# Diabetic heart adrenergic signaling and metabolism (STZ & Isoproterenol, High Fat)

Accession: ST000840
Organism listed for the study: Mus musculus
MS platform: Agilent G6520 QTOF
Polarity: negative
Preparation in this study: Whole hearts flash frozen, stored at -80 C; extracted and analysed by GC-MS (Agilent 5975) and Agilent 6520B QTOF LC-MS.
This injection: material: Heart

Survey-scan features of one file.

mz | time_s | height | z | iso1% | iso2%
311.906 | 1471 | 1.5e3 | - | - | -
194.923 | 1485 | 2.4e3 | - | - | -
311.908 | 1485 | 1.5e3 | - | - | -
312.908 | 1488 | 3.4e3 | - | - | -
352.859 | 1490 | 1.7e3 | - | - | -
194.907 | 1492 | 2.8e3 | - | - | -
534.810 | 1502 | 1.3e3 | - | - | -
395.868 | 1505 | 1.4e3 | - | - | -
366.889 | 1510 | 1.6e3 | - | - | -
396.866 | 1513 | 4.9e3 | - | - | -
230.917 | 1513 | 1.3e3 | - | - | -
966.000 | 1517 | 2.1e3 | - | - | -
154.948 | 1519 | 1.5e4 | - | - | -
259.922 | 1530 | 2.1e3 | - | - | -
440.874 | 1532 | 2.0e3 | - | - | -
156.950 | 1533 | 1.7e3 | - | - | -
337.899 | 1537 | 2.3e3 | - | - | -
474.843 | 1541 | 1.9e3 | - | - | -
194.926 | 1542 | 2.6e3 | - | - | -
335.903 | 1543 | 2.3e3 | - | - | -
257.925 | 1547 | 2.8e3 | - | - | -
330.920 | 1548 | 1.6e3 | - | - | -
172.958 | 1549 | 2.3e4 | - | - | -
136.937 | 1549 | 5.1e3 | - | - | -
198.955 | 1553 | 2.8e3 | - | - | -
194.920 | 1556 | 2.3e3 | - | - | -
116.963 | 1557 | 2.1e3 | - | - | -
318.886 | 1557 | 1.5e3 | - | - | -
336.899 | 1559 | 8.2e3 | - | - | -
287.913 | 1559 | 1.9e3 | - | - | -
173.958 | 1561 | 3.0e3 | - | - | -
155.947 | 1562 | 2.2e3 | - | - | -
314.905 | 1563 | 1.7e3 | - | - | -
260.920 | 1564 | 1.5e3 | - | - | -
194.924 | 1565 | 2.2e3 | - | - | -
263.006 | 1571 | 3.0e3 | - | - | -
314.908 | 1571 | 1.5e3 | - | - | -
258.922 | 1576 | 9.7e3 | - | - | -
366.889 | 1578 | 1.4e3 | - | - | -
432.265 | 1588 | 1.8e3 | - | - | -
486.250 | 1588 | 1.3e3 | - | - | -
515.280 | 1589 | 1.4e3 | - | - | -
529.290 | 1589 | 1.3e3 | - | - | -
635.359 | 1591 | 2.0e3 | - | - | -
665.345 | 1591 | 1.3e3 | - | - | -
661.369 | 1592 | 1.8e3 | - | - | -
475.302 | 1592 | 1.5e3 | - | - | -
434.290 | 1592 | 1.5e3 | - | - | -
663.356 | 1592 | 1.5e3 | - | - | -
697.350 | 1593 | 1.8e3 | 1 | 62 | -
645.353 | 1593 | 1.3e3 | - | - | -
691.369 | 1593 | 1.3e3 | - | - | -
700.373 | 1593 | 1.3e3 | - | - | -
682.354 | 1593 | 1.3e3 | - | - | -
617.350 | 1594 | 2.2e3 | - | - | -
755.391 | 1594 | 1.5e3 | - | - | -
697.358 | 1594 | 1.4e3 | - | - | -
515.287 | 1594 | 1.4e3 | - | - | -
671.347 | 1594 | 1.4e3 | 1 | 68 | -
618.346 | 1594 | 1.3e3 | - | - | -
607.380 | 1595 | 2.5e3 | 1 | 42 | -
473.284 | 1595 | 1.9e3 | - | - | -
501.270 | 1595 | 1.7e3 | 1 | 42 | -
176.049 | 1595 | 1.4e3 | - | - | -
247.045 | 1595 | 1.4e3 | - | - | -
657.341 | 1595 | 1.3e3 | - | - | -
699.383 | 1596 | 2.7e3 | 1 | 52 | 62
643.364 | 1596 | 2.1e3 | - | - | -
673.367 | 1596 | 2.0e3 | - | - | -
433.297 | 1597 | 7.0e3 | - | - | -
487.285 | 1597 | 3.6e3 | 1 | 39 | -
287.913 | 1597 | 2.3e3 | - | - | -
416.271 | 1597 | 2.2e3 | - | - | -
591.336 | 1597 | 2.0e3 | - | - | -
727.363 | 1597 | 1.7e3 | 1 | 55 | 71
268.903 | 1597 | 1.3e3 | - | - | -
709.358 | 1597 | 1.3e3 | - | - | -
637.361 | 1597 | 1.3e3 | - | - | -
435.283 | 1598 | 1.9e3 | - | - | -
753.377 | 1598 | 1.9e3 | - | - | -
174.060 | 1598 | 1.3e3 | - | - | -
461.278 | 1599 | 3.4e3 | - | - | -
459.307 | 1599 | 1.9e3 | - | - | -
513.293 | 1599 | 1.4e3 | - | - | -
449.290 | 1600 | 2.3e3 | - | - | -
463.276 | 1600 | 1.8e3 | - | - | -
390.255 | 1600 | 1.6e3 | - | - | -
447.277 | 1601 | 2.4e3 | - | - | -
581.370 | 1601 | 2.0e3 | - | - | -
735.370 | 1601 | 1.3e3 | 1 | 63 | -
791.397 | 1601 | 1.3e3 | 1 | 50 | -
407.281 | 1602 | 3.8e3 | 1 | 32 | -
434.297 | 1603 | 1.9e3 | - | - | -
643.359 | 1603 | 1.8e3 | - | - | -
675.367 | 1603 | 1.3e3 | - | - | -
242.177 | 1605 | 1.9e3 | - | - | -
489.284 | 1606 | 2.2e3 | - | - | -
289.058 | 1607 | 9.6e3 | 1 | 21 | -
157.124 | 1607 | 3.7e3 | 1 | 15 | -
503.278 | 1607 | 2.0e3 | 1 | 40 | 49
390.254 | 1607 | 1.6e3 | - | - | -
451.304 | 1607 | 1.4e3 | - | - | -
432.266 | 1607 | 1.3e3 | - | - | -
309.103 | 1608 | 2.2e3 | - | - | -
403.012 | 1608 | 1.5e3 | - | - | -
211.081 | 1609 | 4.5e4 | 1 | 17 | 6
93.036 | 1609 | 3.2e4 | 1 | 7 | -
271.102 | 1609 | 1.6e4 | 1 | 19 | 7
59.016 | 1609 | 1.5e4 | - | - | -
325.034 | 1609 | 1.0e4 | 1 | 25 | 51
581.366 | 1609 | 2.2e3 | - | - | -
679.219 | 1609 | 2.0e3 | 1 | 57 | 60
393.033 | 1609 | 1.5e3 | - | - | -
563.118 | 1609 | 1.4e3 | - | - | -
429.008 | 1609 | 1.3e3 | - | - | -
463.284 | 1610 | 1.3e3 | - | - | -
399.054 | 1612 | 1.9e3 | - | - | -
171.140 | 1614 | 3.3e3 | - | - | -
280.984 | 1614 | 1.6e3 | - | - | -
983.998 | 1615 | 1.7e3 | - | - | -
248.975 | 1616 | 4.7e3 | - | - | -
176.897 | 1616 | 1.4e3 | - | - | -
330.981 | 1618 | 3.0e3 | - | - | -
285.099 | 1621 | 1.4e4 | 1 | 25 | 13
380.978 | 1621 | 4.6e3 | - | - | -
444.974 | 1621 | 2.2e3 | - | - | -
435.278 | 1622 | 1.3e3 | - | - | -
325.026 | 1623 | 1.5e3 | - | - | -
430.975 | 1624 | 5.1e3 | 1 | 12 | -
494.971 | 1625 | 2.4e3 | - | - | -
199.170 | 1626 | 1.6e3 | - | - | -
544.966 | 1627 | 1.6e3 | - | - | -
480.971 | 1628 | 3.1e3 | 1 | 16 | -
519.111 | 1631 | 6.3e3 | 1 | 35 | 49
466.132 | 1631 | 3.1e3 | - | - | -
530.968 | 1632 | 1.5e3 | - | - | -
265.149 | 1633 | 1.2e4 | 1 | 16 | 7
465.132 | 1634 | 8.4e3 | - | - | -
467.130 | 1634 | 1.7e3 | 1 | 37 | -
227.203 | 1635 | 5.0e3 | 1 | 20 | -
359.119 | 1636 | 2.3e3 | - | - | -
309.174 | 1637 | 1.6e3 | - | - | -
297.154 | 1638 | 1.6e3 | - | - | -
279.163 | 1639 | 1.7e3 | - | - | -
544.104 | 1639 | 1.5e3 | - | - | -
241.218 | 1641 | 3.9e3 | 1 | 19 | -
311.168 | 1642 | 4.7e3 | 1 | 19 | -
543.101 | 1643 | 2.8e3 | - | - | -
545.105 | 1643 | 1.6e3 | 1 | 32 | -
579.079 | 1643 | 1.3e3 | 1 | 49 | -
405.157 | 1644 | 6.6e4 | 1 | 32 | 13
441.134 | 1644 | 5.3e4 | 1 | 36 | 48
421.228 | 1644 | 1.3e4 | 1 | 24 | 10
465.162 | 1644 | 5.8e3 | - | - | -
427.139 | 1644 | 2.4e3 | 1 | 35 | -
293.180 | 1645 | 5.6e3 | 1 | 16 | 10
325.186 | 1648 | 5.0e3 | 1 | 25 | 11
259.921 | 1649 | 1.4e3 | - | - | -
307.197 | 1650 | 1.8e3 | - | - | -
255.234 | 1651 | 2.1e4 | 1 | 17 | 2
337.205 | 1651 | 1.7e3 | - | - | -
307.195 | 1651 | 1.6e3 | - | - | -
281.249 | 1654 | 1.3e3 | - | - | -
339.201 | 1655 | 2.1e3 | - | - | -
269.250 | 1657 | 1.7e3 | - | - | -
321.211 | 1658 | 1.4e3 | - | - | -
195.907 | 1659 | 1.4e3 | - | - | -
263.007 | 1662 | 2.3e3 | - | - | -
515.153 | 1667 | 3.1e3 | 1 | 40 | 48
257.926 | 1667 | 2.0e3 | - | - | -
479.176 | 1668 | 3.2e3 | 1 | 45 | -
659.198 | 1670 | 1.3e3 | - | - | -
283.265 | 1672 | 1.6e4 | 1 | 22 | 3
198.957 | 1672 | 1.6e3 | - | - | -
291.089 | 1686 | 1.5e3 | - | - | -
263.009 | 1686 | 1.5e3 | - | - | -
291.085 | 1695 | 1.8e3 | - | - | -
198.954 | 1696 | 1.9e3 | - | - | -
392.292 | 1696 | 1.9e3 | - | - | -
325.029 | 1696 | 1.3e3 | - | - | -
234.924 | 1698 | 2.0e3 | - | - | -
196.905 | 1699 | 1.6e3 | - | - | -
263.006 | 1702 | 2.4e3 | - | - | -
599.233 | 1706 | 9.0e3 | 1 | 48 | -
367.245 | 1706 | 1.9e3 | 1 | 31 | -
198.957 | 1706 | 1.8e3 | - | - | -
635.209 | 1707 | 9.5e3 | 1 | 49 | 57
601.236 | 1709 | 2.4e3 | - | - | -
196.907 | 1710 | 1.5e3 | - | - | -
331.269 | 1711 | 1.0e4 | 1 | 29 | -
391.289 | 1711 | 6.3e3 | - | - | -
291.085 | 1713 | 2.2e3 | - | - | -
659.201 | 1713 | 1.4e3 | - | - | -
210.933 | 1714 | 1.7e3 | - | - | -
195.907 | 1715 | 1.6e3 | - | - | -
407.276 | 1721 | 1.3e3 | - | - | -
828.991 | 1729 | 1.3e3 | - | - | -
263.007 | 1730 | 1.9e3 | 1 | 22 | -
259.923 | 1731 | 1.5e3 | - | - | -
291.088 | 1732 | 1.8e3 | - | - | -
